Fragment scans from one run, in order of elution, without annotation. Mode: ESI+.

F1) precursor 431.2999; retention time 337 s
- 83.0496, 6
- 133.0814, 7
- 142.9410, 6
- 164.1210, 7
- 179.1437, 6
- 181.1256, 5
- 193.0413, 5
- 206.1316, 10
- 283.1776, 6
- 284.2157, 7
- 291.2202, 7
- 311.2099, 7
- 319.1990, 6
- 349.1342, 5
- 367.7659, 10
- 370.7228, 6
- 390.9436, 6
- 392.1329, 5
- 395.1737, 7
- 413.3081, 9
- 428.7677, 5
- 431.2986, 100

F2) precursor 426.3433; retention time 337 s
- 101.1192, 30
- 133.0857, 30
- 177.1304, 7
- 215.1983, 22
- 249.1439, 12
- 278.1048, 14
- 283.1793, 33
- 286.9674, 15
- 295.0437, 23
- 295.1304, 26
- 311.6746, 23
- 319.1135, 13
- 320.2870, 16
- 321.2966, 58
- 326.1794, 24
- 360.1375, 17
- 409.3135, 100
- 410.3144, 19
- 424.2491, 15
- 424.3467, 12
- 424.3784, 7
- 426.3467, 58

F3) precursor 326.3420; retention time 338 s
- 123.0802, 7
- 131.0840, 10
- 161.0405, 1
- 195.1397, 6
- 248.2646, 7
- 250.0828, 9
- 265.2119, 8
- 274.1689, 8
- 285.2789, 9
- 293.2175, 7
- 324.1943, 6
- 324.2346, 6
- 324.3480, 6
- 326.3438, 100

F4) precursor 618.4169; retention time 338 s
- 156.1488, 5
- 205.1520, 5
- 219.1242, 4
- 229.9574, 5
- 234.1758, 4
- 258.2809, 4
- 304.2820, 4
- 309.1638, 6
- 338.2242, 3
- 372.0437, 5
- 415.9684, 3
- 436.1638, 3
- 449.1906, 3
- 501.2501, 4
- 521.2847, 4
- 545.3027, 6
- 551.0155, 6
- 569.3159, 4
- 570.8685, 5
- 616.3599, 4
- 616.4545, 6
- 618.4138, 100

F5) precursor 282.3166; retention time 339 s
- 127.1514, 8
- 133.1329, 2
- 137.1418, 9
- 165.1684, 8
- 193.1610, 11
- 217.1971, 3
- 235.0845, 10
- 247.2427, 11
- 264.2015, 14
- 282.3153, 100

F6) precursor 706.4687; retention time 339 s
- 252.2362, 13
- 255.2082, 10
- 275.1989, 12
- 305.3075, 10
- 314.1726, 12
- 360.2700, 13
- 395.2805, 12
- 399.1953, 13
- 411.1229, 10
- 480.2085, 10
- 529.9076, 12
- 547.3305, 11
- 560.8169, 11
- 599.0781, 11
- 628.4356, 10
- 640.7610, 14
- 678.3447, 12
- 688.4832, 13
- 703.4611, 20
- 704.5131, 14
- 704.8851, 12
- 706.4653, 100

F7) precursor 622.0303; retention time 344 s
- 101.0683, 5
- 212.2415, 11
- 227.9259, 10
- 246.9250, 5
- 256.2206, 6
- 268.9234, 7
- 287.9417, 5
- 289.9518, 9
- 297.2034, 11
- 298.1970, 6
- 319.2268, 7
- 373.9635, 5
- 393.9713, 9
- 475.9871, 7
- 477.9857, 6
- 478.9910, 5
- 502.3517, 5
- 540.0089, 5
- 544.3815, 6
- 619.2762, 6
- 619.3584, 6
- 622.0309, 100

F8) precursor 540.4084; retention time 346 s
- 89.0610, 48
- 115.1118, 35
- 190.0214, 39
- 203.1589, 32
- 224.9398, 31
- 228.1231, 33
- 255.2509, 34
- 261.1105, 30
- 263.1897, 33
- 265.1726, 32
- 273.2058, 41
- 284.2229, 58
- 286.2314, 30
- 286.7094, 39
- 289.1721, 45
- 351.2502, 32
- 369.1697, 31
- 373.2037, 34
- 445.2566, 32
- 459.3203, 32
- 537.2997, 50
- 540.4034, 100

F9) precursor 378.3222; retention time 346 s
- 121.1055, 34
- 145.1238, 99
- 146.0253, 30
- 185.1892, 31
- 191.1383, 19
- 253.1909, 24
- 255.1972, 17
- 271.1971, 17
- 273.2140, 23
- 293.1166, 20
- 317.2025, 28
- 318.2164, 21
- 320.2288, 22
- 339.1870, 100
- 340.2000, 23
- 349.2018, 29
- 355.1428, 23
- 357.2132, 30
- 360.2431, 18
- 361.3003, 17
- 361.3344, 20
- 362.2977, 19

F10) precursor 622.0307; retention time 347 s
- 99.1356, 11
- 113.0610, 8
- 124.0817, 9
- 177.1198, 9
- 244.0924, 7
- 247.9464, 7
- 271.1987, 6
- 290.8935, 8
- 293.2063, 15
- 307.2247, 10
- 383.2270, 8
- 415.9716, 6
- 430.3308, 6
- 450.2484, 7
- 456.0281, 6
- 477.9783, 7
- 540.0020, 11
- 558.0230, 8
- 616.0388, 9
- 619.3831, 12
- 619.9355, 6
- 622.0295, 100

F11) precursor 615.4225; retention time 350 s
- 221.1381, 8
- 295.2285, 5
- 297.2049, 78
- 298.2080, 9
- 319.2303, 6
- 323.1963, 5
- 338.2266, 5
- 341.2095, 100
- 342.2126, 26
- 382.2332, 10

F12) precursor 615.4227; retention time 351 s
- 83.0870, 39
- 107.0936, 36
- 133.0856, 67
- 177.1125, 95
- 181.0995, 38
- 195.0749, 52
- 248.1503, 34
- 297.2006, 70
- 299.1237, 40
- 307.1548, 35
- 319.2244, 58
- 341.2014, 100
- 366.1971, 35
- 393.2154, 36
- 421.2285, 38
- 454.2114, 36
- 502.2962, 44
- 518.3726, 45
- 564.3648, 45
- 596.4387, 35
- 612.3826, 54
- 613.3177, 42

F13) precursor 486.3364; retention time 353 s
- 133.0841, 54
- 145.1023, 22
- 157.0952, 20
- 192.1052, 18
- 209.0786, 22
- 217.1179, 25
- 239.1402, 27
- 241.2104, 21
- 261.1255, 18
- 287.1404, 20
- 313.0292, 20
- 337.2886, 20
- 363.1526, 30
- 407.3415, 100
- 408.3356, 43
- 409.2746, 32
- 410.2845, 21
- 415.2547, 22
- 422.2787, 20
- 469.3018, 18
- 484.3191, 21
- 484.3919, 29

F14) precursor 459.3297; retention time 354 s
- 83.0604, 3
- 107.0834, 4
- 111.0836, 4
- 133.0854, 4
- 140.9037, 3
- 188.1335, 6
- 205.1587, 4
- 221.2034, 3
- 300.1729, 4
- 314.1936, 5
- 317.1508, 4
- 317.2006, 4
- 319.2777, 4
- 363.3033, 9
- 364.3185, 4
- 374.1943, 5
- 379.1144, 4
- 411.2780, 4
- 420.1462, 4
- 457.2063, 4
- 457.3135, 4
- 459.3318, 100

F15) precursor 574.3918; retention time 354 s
- 117.0888, 17
- 133.0859, 17
- 157.0847, 17
- 161.1252, 19
- 178.1122, 15
- 222.1445, 17
- 273.1243, 18
- 305.1584, 15
- 318.2351, 17
- 373.2565, 15
- 391.1751, 15
- 415.2549, 17
- 426.3034, 18
- 455.3432, 19
- 473.3026, 19
- 504.3189, 19
- 516.3938, 20
- 553.3436, 18
- 564.8995, 19
- 571.3673, 15
- 572.3945, 25
- 574.3904, 100

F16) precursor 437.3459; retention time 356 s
- 115.0572, 48
- 129.1273, 47
- 175.0794, 46
- 177.1434, 34
- 192.1418, 47
- 193.0504, 41
- 203.1828, 35
- 215.1084, 33
- 229.2196, 35
- 231.1241, 51
- 255.2161, 47
- 274.2460, 34
- 283.1774, 33
- 333.2079, 36
- 335.2800, 34
- 373.2747, 35
- 391.2179, 55
- 391.3362, 34
- 419.3112, 38
- 423.3381, 100
- 435.2748, 33
- 437.3416, 69

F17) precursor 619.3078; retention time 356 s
- 102.0690, 5
- 133.0841, 14
- 157.1391, 4
- 186.9685, 5
- 205.1076, 4
- 221.1405, 6
- 224.1565, 5
- 319.2259, 17
- 320.2231, 5
- 321.1951, 4
- 333.9425, 4
- 353.2443, 4
- 413.9814, 4
- 444.2127, 4
- 537.3383, 4
- 539.4147, 5
- 599.4380, 5
- 600.4421, 7
- 616.4625, 19
- 617.2889, 5
- 617.4661, 13
- 619.3075, 100

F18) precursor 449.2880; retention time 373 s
- 97.0999, 11
- 133.0831, 8
- 145.1221, 11
- 147.1130, 10
- 148.0996, 9
- 171.1955, 9
- 185.1877, 9
- 205.1451, 8
- 217.1509, 12
- 239.1808, 9
- 289.2180, 10
- 307.6744, 13
- 326.7059, 14
- 338.9727, 10
- 355.2775, 11
- 383.1613, 12
- 399.7815, 8
- 402.2429, 9
- 404.3371, 10
- 430.3012, 13
- 442.7296, 13
- 449.2874, 100

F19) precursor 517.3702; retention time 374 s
- 86.1109, 5
- 114.1308, 5
- 117.0987, 5
- 133.0899, 7
- 177.1084, 9
- 193.1301, 5
- 227.2023, 16
- 232.1279, 5
- 239.1562, 7
- 277.2117, 5
- 316.2904, 4
- 365.1866, 6
- 421.3531, 44
- 422.3553, 7
- 438.3798, 21
- 439.3837, 7
- 440.3486, 4
- 479.2457, 4
- 501.2843, 4
- 514.3267, 7
- 515.3611, 9
- 517.3721, 100

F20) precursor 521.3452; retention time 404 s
- 97.1048, 2
- 103.0774, 3
- 134.0859, 2
- 201.1478, 2
- 215.1251, 2
- 246.1496, 2
- 299.0144, 2
- 311.1443, 2
- 343.1501, 2
- 361.2373, 2
- 421.2097, 4
- 433.1488, 2
- 443.3332, 18
- 444.3365, 3
- 477.3973, 2
- 490.8337, 3
- 501.3778, 2
- 518.3175, 2
- 519.2666, 17
- 519.3311, 8
- 519.8241, 7
- 521.3467, 100

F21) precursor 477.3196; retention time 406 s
- 89.0605, 4
- 103.0740, 4
- 117.0911, 4
- 135.0802, 4
- 147.0984, 4
- 178.1244, 4
- 199.1500, 4
- 201.0466, 4
- 229.2200, 4
- 233.1113, 5
- 291.2192, 4
- 296.8118, 4
- 306.1613, 3
- 337.1720, 6
- 359.2973, 5
- 377.3187, 3
- 384.2388, 5
- 473.1926, 3
- 474.3435, 4
- 475.3054, 75
- 475.8151, 24
- 477.3177, 100

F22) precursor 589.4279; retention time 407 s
- 133.0735, 1
- 177.1265, 1
- 188.1026, 1
- 249.1747, 2
- 271.2611, 3
- 293.0808, 2
- 305.2537, 2
- 319.1955, 2
- 328.6909, 2
- 351.2487, 2
- 389.2072, 2
- 433.1046, 1
- 470.3503, 3
- 487.2951, 2
- 509.3329, 2
- 509.4080, 4
- 510.4361, 2
- 519.2906, 2
- 586.4121, 2
- 586.4875, 2
- 587.4070, 4
- 589.4280, 100

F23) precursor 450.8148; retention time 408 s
- 133.0869, 49
- 144.0785, 60
- 177.9932, 71
- 211.1622, 69
- 213.1655, 42
- 221.1370, 55
- 233.0645, 65
- 238.1581, 40
- 265.1801, 74
- 275.2326, 40
- 283.1658, 100
- 288.9320, 64
- 335.1817, 70
- 337.1736, 47
- 351.2098, 95
- 351.2675, 82
- 351.7035, 49
- 352.2060, 79
- 372.2318, 74
- 385.8139, 70
- 410.1844, 70
- 449.2636, 77

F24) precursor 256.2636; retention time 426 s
- 189.9808, 13
- 256.2646, 100

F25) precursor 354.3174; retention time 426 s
- 103.0230, 4
- 109.1031, 4
- 111.1191, 6
- 129.0674, 6
- 140.0897, 5
- 230.1236, 4
- 251.2741, 10
- 269.2405, 5
- 271.2044, 4
- 271.8244, 4
- 275.2839, 5
- 295.2820, 6
- 313.2910, 15
- 314.2961, 7
- 331.3024, 32
- 332.3029, 22
- 336.3360, 5
- 338.3468, 7
- 339.3455, 4
- 349.3082, 5
- 350.1856, 5
- 354.3183, 100

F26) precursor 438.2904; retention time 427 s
- 133.0746, 13
- 137.1323, 14
- 175.1542, 15
- 187.1120, 16
- 190.1197, 20
- 191.1256, 16
- 191.1797, 32
- 203.1407, 13
- 203.1760, 61
- 217.2090, 15
- 247.1700, 18
- 249.1165, 14
- 250.1572, 14
- 269.2251, 16
- 308.1755, 18
- 329.2440, 13
- 331.2159, 18
- 343.1420, 13
- 393.2925, 14
- 397.1920, 15
- 431.3190, 18
- 438.2887, 100

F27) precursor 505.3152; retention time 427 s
- 87.0808, 4
- 89.0543, 3
- 133.0856, 7
- 145.1254, 3
- 147.1049, 4
- 174.1242, 3
- 177.1105, 3
- 185.1567, 3
- 188.1019, 4
- 199.1326, 7
- 228.1087, 4
- 241.2485, 3
- 251.1617, 3
- 263.1936, 4
- 273.2358, 3
- 291.2653, 4
- 354.2229, 3
- 356.2351, 3
- 407.7112, 4
- 471.3370, 4
- 503.3315, 37
- 505.3126, 100

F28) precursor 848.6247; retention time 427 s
- 159.1374, 14
- 175.9911, 11
- 178.1101, 12
- 431.9472, 21
- 469.9384, 16
- 472.7365, 11
- 479.2557, 14
- 543.8397, 12
- 547.3334, 11
- 585.6979, 11
- 592.3655, 13
- 635.3759, 14
- 646.4793, 11
- 739.4400, 12
- 744.9047, 14
- 793.5757, 13
- 808.0079, 44
- 809.0330, 22
- 845.4698, 15
- 846.4632, 21
- 846.5050, 15
- 848.6306, 100

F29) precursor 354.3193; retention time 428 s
- 97.0490, 11
- 111.1193, 12
- 113.0772, 13
- 117.0727, 20
- 143.0849, 13
- 145.1005, 12
- 147.0792, 12
- 163.1116, 14
- 207.2104, 12
- 254.2896, 12
- 285.2576, 11
- 295.2845, 17
- 296.3319, 10
- 300.0226, 10
- 304.8781, 12
- 313.2929, 19
- 331.3051, 100
- 332.1868, 9
- 332.3056, 46
- 336.3055, 19
- 338.3417, 13
- 354.3233, 92

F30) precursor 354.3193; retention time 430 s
- 95.0830, 9
- 109.9989, 6
- 113.0743, 6
- 125.1310, 6
- 129.0646, 5
- 156.9821, 12
- 199.0252, 6
- 213.0222, 5
- 226.1013, 5
- 228.1179, 8
- 238.0936, 7
- 308.9013, 6
- 310.1422, 6
- 311.1873, 7
- 313.1527, 8
- 327.1655, 5
- 331.3049, 43
- 332.3037, 14
- 333.2875, 12
- 333.3163, 8
- 336.3036, 8
- 354.3168, 100

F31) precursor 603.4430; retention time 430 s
- 119.0685, 3
- 140.9051, 4
- 147.1198, 3
- 189.1527, 3
- 196.9762, 4
- 213.1031, 3
- 221.1380, 4
- 228.9949, 4
- 253.1021, 4
- 256.1351, 3
- 261.2262, 3
- 284.1848, 4
- 309.1549, 3
- 313.1614, 3
- 327.1643, 8
- 342.8654, 4
- 352.1794, 3
- 575.8773, 3
- 585.3294, 3
- 601.3120, 3
- 601.4943, 3
- 603.4453, 100

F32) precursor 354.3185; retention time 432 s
- 101.0427, 13
- 113.0777, 11
- 115.0549, 6
- 141.1089, 6
- 147.0865, 9
- 150.0689, 6
- 160.0507, 6
- 189.0876, 7
- 200.8837, 7
- 249.0415, 6
- 257.1018, 8
- 285.1921, 6
- 289.1461, 7
- 313.2896, 29
- 314.3004, 7
- 314.3738, 5
- 331.3058, 37
- 332.3035, 10
- 335.3027, 6
- 352.3134, 6
- 352.3941, 7
- 354.3176, 100

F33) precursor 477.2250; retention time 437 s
- 89.0589, 1
- 111.1177, 1
- 133.0863, 2
- 177.1143, 3
- 195.1211, 3
- 199.1708, 2
- 239.1457, 1
- 279.0616, 13
- 280.0624, 2
- 283.1755, 27
- 389.1737, 2
- 457.3595, 1
- 477.2251, 100

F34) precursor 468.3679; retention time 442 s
- 85.0975, 16
- 121.1005, 27
- 133.0882, 19
- 188.1271, 100
- 189.1354, 25
- 191.1336, 17
- 206.1404, 22
- 251.1085, 17
- 279.2407, 18
- 322.2798, 18
- 322.3072, 16
- 325.2266, 24
- 331.1942, 23
- 334.2483, 21
- 361.2051, 16
- 390.1915, 19
- 409.3393, 18
- 427.2694, 20
- 429.3354, 18
- 466.3116, 17
- 466.4728, 22
- 466.5441, 66

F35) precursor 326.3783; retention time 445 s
- 83.0840, 2
- 120.9645, 1
- 129.0929, 2
- 207.9335, 2
- 232.8787, 2
- 263.2123, 2
- 278.0907, 1
- 282.2854, 1
- 324.3576, 1
- 326.3787, 100

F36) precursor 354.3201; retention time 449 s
- 85.0459, 5
- 99.0642, 6
- 113.0794, 5
- 117.0710, 8
- 121.0654, 7
- 127.0903, 13
- 132.0946, 5
- 139.1490, 6
- 147.0864, 5
- 268.2506, 5
- 291.9897, 4
- 295.2775, 6
- 307.2283, 6
- 313.2942, 15
- 314.3470, 5
- 320.0158, 4
- 331.2989, 59
- 332.3079, 16
- 333.3026, 5
- 341.0580, 6
- 349.3174, 7
- 354.3159, 100

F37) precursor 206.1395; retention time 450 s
- 163.9580, 7
- 206.1402, 100

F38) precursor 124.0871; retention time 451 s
- 112.9458, 8
- 116.9738, 10
- 124.0889, 100

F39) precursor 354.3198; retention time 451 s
- 97.0977, 8
- 97.1119, 8
- 98.0494, 8
- 99.0640, 22
- 99.1168, 9
- 100.9032, 6
- 101.0424, 6
- 111.0626, 7
- 113.0749, 11
- 118.0366, 11
- 129.0740, 7
- 131.0863, 10
- 147.0807, 16
- 313.2530, 7
- 313.2897, 8
- 314.3097, 7
- 331.3047, 60
- 331.3447, 9
- 332.3062, 20
- 352.3674, 7
- 352.3943, 16
- 354.3194, 100

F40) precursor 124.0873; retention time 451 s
- 95.0861, 9
- 124.0860, 100

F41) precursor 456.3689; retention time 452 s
- 124.0927, 8
- 141.0914, 9
- 145.0889, 7
- 188.1257, 100
- 188.1745, 7
- 191.1756, 9
- 208.1771, 7
- 228.1738, 8
- 252.2000, 8
- 259.0176, 8
- 261.1918, 8
- 312.2806, 9
- 343.2127, 8
- 379.2668, 9
- 409.3311, 6
- 411.0234, 8
- 418.7567, 8
- 421.2687, 8
- 439.3133, 9
- 454.3619, 6
- 454.4780, 7
- 456.3706, 35

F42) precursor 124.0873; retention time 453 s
- 123.0914, 31
- 124.0868, 100

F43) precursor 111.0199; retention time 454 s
- 89.5058, 17
- 90.5074, 58
- 91.5606, 5
- 98.5107, 60
- 99.5099, 100
- 99.5318, 29

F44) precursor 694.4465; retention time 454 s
- 87.0469, 3
- 89.0602, 4
- 147.0917, 4
- 166.0892, 4
- 177.0986, 5
- 205.1484, 4
- 273.2453, 4
- 306.7390, 4
- 321.2691, 4
- 345.2917, 4
- 377.2144, 5
- 388.2530, 3
- 428.3113, 3
- 480.0967, 3
- 573.2944, 3
- 611.3345, 3
- 657.3942, 5
- 684.4634, 3
- 691.4974, 71
- 691.9641, 14
- 692.5027, 33
- 694.4462, 100

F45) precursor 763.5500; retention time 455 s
- 101.0910, 3
- 133.0843, 4
- 147.1038, 3
- 185.1901, 3
- 254.2402, 4
- 255.2184, 3
- 257.2209, 2
- 273.2249, 4
- 325.2836, 3
- 369.9340, 3
- 395.2703, 6
- 539.3512, 3
- 557.1822, 3
- 561.2817, 2
- 605.4081, 4
- 635.7223, 3
- 650.4254, 3
- 659.2446, 2
- 736.3812, 2
- 760.5149, 3
- 761.4990, 4
- 763.5562, 100

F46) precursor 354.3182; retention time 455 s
- 95.0853, 12
- 99.0617, 10
- 101.0593, 7
- 113.0815, 10
- 127.0903, 11
- 127.1118, 9
- 131.0867, 8
- 155.1348, 8
- 159.1096, 7
- 173.1334, 6
- 201.2416, 6
- 243.2093, 5
- 295.2876, 6
- 312.8677, 6
- 313.2925, 23
- 314.2900, 6
- 331.3006, 100
- 332.3065, 27
- 333.3041, 14
- 349.3102, 7
- 352.3870, 10
- 354.3189, 91

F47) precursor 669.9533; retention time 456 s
- 89.0598, 48
- 117.0886, 28
- 133.0917, 29
- 216.1500, 24
- 222.1390, 22
- 229.1960, 26
- 254.1366, 23
- 285.1602, 25
- 287.1809, 27
- 319.2361, 24
- 343.3126, 28
- 353.2014, 25
- 372.4611, 22
- 554.3587, 23
- 583.2842, 22
- 593.8662, 26
- 600.4022, 24
- 658.9705, 27
- 667.4381, 100
- 667.5629, 25
- 668.4454, 44
- 669.9600, 75

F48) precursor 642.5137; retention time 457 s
- 103.0742, 11
- 127.1485, 7
- 133.0886, 17
- 177.1140, 27
- 181.0608, 7
- 225.2681, 7
- 229.2076, 7
- 257.2489, 10
- 281.1958, 7
- 337.9920, 7
- 466.3716, 7
- 477.2714, 8
- 488.8151, 8
- 559.4138, 14
- 584.3774, 7
- 587.3615, 7
- 625.4697, 13
- 626.4783, 7
- 639.4684, 8
- 639.9449, 10
- 640.3941, 7
- 642.5151, 100

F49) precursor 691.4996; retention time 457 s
- 87.0403, 6
- 133.0837, 5
- 134.0958, 5
- 177.1105, 7
- 184.0727, 8
- 229.0965, 5
- 257.1468, 6
- 299.1623, 6
- 307.2334, 5
- 321.2336, 6
- 391.2314, 5
- 415.2036, 5
- 479.2692, 5
- 500.1367, 5
- 552.1513, 4
- 554.1630, 6
- 591.4749, 5
- 628.3983, 5
- 631.3158, 7
- 688.4852, 4
- 689.4837, 13
- 691.4909, 100

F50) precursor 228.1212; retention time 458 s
- 163.9726, 14
- 228.1197, 100

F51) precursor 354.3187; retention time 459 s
- 100.0719, 8
- 115.0564, 8
- 117.0722, 19
- 118.0863, 13
- 129.0730, 11
- 147.0851, 28
- 149.0960, 11
- 181.1892, 9
- 189.1686, 11
- 191.1434, 10
- 225.0505, 9
- 296.2646, 10
- 313.2903, 46
- 314.2857, 7
- 331.0810, 7
- 331.2997, 86
- 332.3108, 27
- 338.1628, 6
- 352.3074, 24
- 352.3466, 7
- 352.3925, 19
- 354.3215, 100

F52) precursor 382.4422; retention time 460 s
- 125.1328, 2
- 214.2505, 15
- 217.9814, 2
- 228.2576, 3
- 234.0382, 2
- 256.8166, 1
- 317.0283, 1
- 324.3334, 2
- 338.3003, 3
- 340.8691, 2
- 343.2430, 2
- 363.2332, 2
- 363.3036, 2
- 363.7169, 1
- 382.4395, 100

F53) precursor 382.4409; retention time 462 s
- 100.0783, 3
- 125.0969, 3
- 185.1314, 2
- 197.0829, 4
- 214.2515, 14
- 215.2638, 3
- 216.2464, 1
- 267.2682, 2
- 269.0926, 2
- 301.1227, 2
- 306.9898, 2
- 320.8802, 2
- 321.3126, 5
- 338.3340, 6
- 341.1801, 3
- 345.2751, 3
- 382.4403, 100

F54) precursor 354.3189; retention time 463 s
- 95.0176, 6
- 99.0631, 4
- 101.0563, 4
- 102.0402, 5
- 111.0624, 4
- 113.0790, 4
- 140.0936, 4
- 167.1829, 4
- 170.0970, 3
- 202.0002, 4
- 211.1878, 4
- 247.2345, 4
- 268.2525, 4
- 295.2776, 4
- 313.2910, 18
- 329.2882, 4
- 331.3023, 50
- 331.3560, 3
- 332.3066, 31
- 349.3086, 6
- 352.3574, 5
- 354.3200, 100

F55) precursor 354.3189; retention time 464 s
- 99.0625, 14
- 101.0456, 5
- 111.1163, 9
- 113.0784, 15
- 117.0754, 7
- 127.0939, 15
- 131.0878, 10
- 147.1090, 7
- 149.1023, 9
- 228.1283, 5
- 257.9983, 6
- 293.2699, 7
- 296.1724, 8
- 313.2961, 11
- 314.3008, 6
- 331.3037, 53
- 332.3043, 5
- 333.2983, 11
- 336.3115, 7
- 337.3128, 6
- 352.3642, 7
- 354.3192, 100

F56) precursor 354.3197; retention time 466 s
- 78.9980, 7
- 99.0640, 15
- 131.0894, 10
- 143.0909, 9
- 147.0842, 8
- 226.1140, 12
- 251.2896, 10
- 257.2361, 9
- 264.0852, 8
- 267.2438, 10
- 295.2785, 17
- 313.2869, 12
- 314.2879, 8
- 315.3017, 7
- 331.3019, 38
- 332.3102, 22
- 336.2978, 7
- 349.1981, 8
- 349.3222, 8
- 350.3117, 7
- 352.3772, 8
- 354.3153, 100

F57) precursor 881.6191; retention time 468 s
- 125.1314, 1
- 177.1201, 1
- 228.1183, 1
- 261.1479, 1
- 342.9815, 1
- 359.9784, 2
- 413.3141, 2
- 423.3161, 1
- 430.3097, 2
- 501.1033, 1
- 684.4542, 1
- 764.5430, 2
- 767.4879, 2
- 797.1157, 1
- 853.5025, 2
- 877.6602, 4
- 878.5980, 1
- 878.6584, 2
- 879.5111, 1
- 879.5865, 5
- 879.6719, 1
- 881.6174, 100

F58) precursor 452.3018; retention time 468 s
- 102.0719, 11
- 111.1154, 4
- 117.0996, 9
- 130.0882, 6
- 221.1379, 7
- 254.7603, 3
- 281.0521, 11
- 286.1925, 2
- 341.7638, 11
- 346.0827, 9
- 352.2523, 9
- 358.0840, 6
- 367.7993, 8
- 399.3330, 10
- 433.4437, 6
- 450.3246, 10
- 452.3063, 100

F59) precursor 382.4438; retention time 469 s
- 189.1615, 4
- 214.2509, 14
- 215.2537, 6
- 223.1423, 3
- 228.1166, 4
- 240.1119, 3
- 245.1687, 5
- 255.2164, 4
- 273.1373, 4
- 287.1639, 4
- 322.8594, 3
- 325.2011, 4
- 327.2643, 1
- 338.3354, 5
- 359.3449, 3
- 380.2216, 2
- 380.2530, 4
- 382.4398, 100

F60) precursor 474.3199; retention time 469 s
- 98.9854, 45
- 103.0771, 48
- 105.0721, 50
- 149.0453, 33
- 161.1120, 46
- 187.1483, 49
- 207.1386, 41
- 216.0007, 43
- 221.1085, 49
- 288.9467, 43
- 320.2419, 52
- 322.2284, 38
- 363.2434, 36
- 377.2165, 36
- 383.9951, 48
- 385.3092, 33
- 431.3048, 58
- 451.2441, 40
- 471.3863, 68
- 472.3802, 100
- 472.7973, 57
- 474.3213, 80

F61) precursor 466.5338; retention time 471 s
- 85.0983, 3
- 133.0876, 1
- 155.0991, 3
- 173.1510, 2
- 179.0028, 1
- 200.0265, 2
- 214.2497, 3
- 215.2697, 2
- 239.2353, 3
- 270.3308, 2
- 279.9530, 2
- 299.3449, 1
- 300.0868, 1
- 324.9573, 2
- 368.2471, 1
- 374.8011, 1
- 422.4808, 2
- 427.3967, 3
- 447.2931, 1
- 449.3004, 1
- 464.9481, 2
- 466.5351, 100

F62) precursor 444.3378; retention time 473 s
- 99.0808, 15
- 115.0828, 9
- 115.1120, 55
- 116.1125, 16
- 117.0900, 100
- 118.0938, 15
- 137.1067, 7
- 140.0607, 6
- 142.1277, 8
- 159.1102, 7
- 173.1537, 48
- 175.1341, 77
- 176.1322, 10
- 191.1302, 6
- 191.1784, 9
- 233.1767, 49
- 234.1752, 11
- 315.1471, 7
- 316.2647, 7
- 348.8709, 5
- 350.2605, 7
- 441.3628, 8

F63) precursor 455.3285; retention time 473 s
- 81.0311, 34
- 115.1105, 100
- 117.0885, 39
- 123.0814, 10
- 140.0759, 11
- 172.0603, 11
- 173.1507, 60
- 175.1259, 21
- 180.0937, 9
- 193.1548, 12
- 231.1945, 35
- 233.1745, 26
- 243.1873, 17
- 289.2380, 26
- 326.3204, 11
- 333.2175, 9
- 347.2806, 17
- 369.2660, 15
- 371.2392, 18
- 387.2709, 19
- 388.2657, 10
- 429.2890, 26

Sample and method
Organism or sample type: Homo sapiens
Mass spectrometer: maXis
Preparation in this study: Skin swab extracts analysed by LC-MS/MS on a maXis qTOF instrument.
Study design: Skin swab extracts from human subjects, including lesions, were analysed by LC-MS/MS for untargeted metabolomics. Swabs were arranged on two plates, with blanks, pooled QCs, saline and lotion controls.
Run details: material: skin swab extract
Title: skin swabs
MassIVE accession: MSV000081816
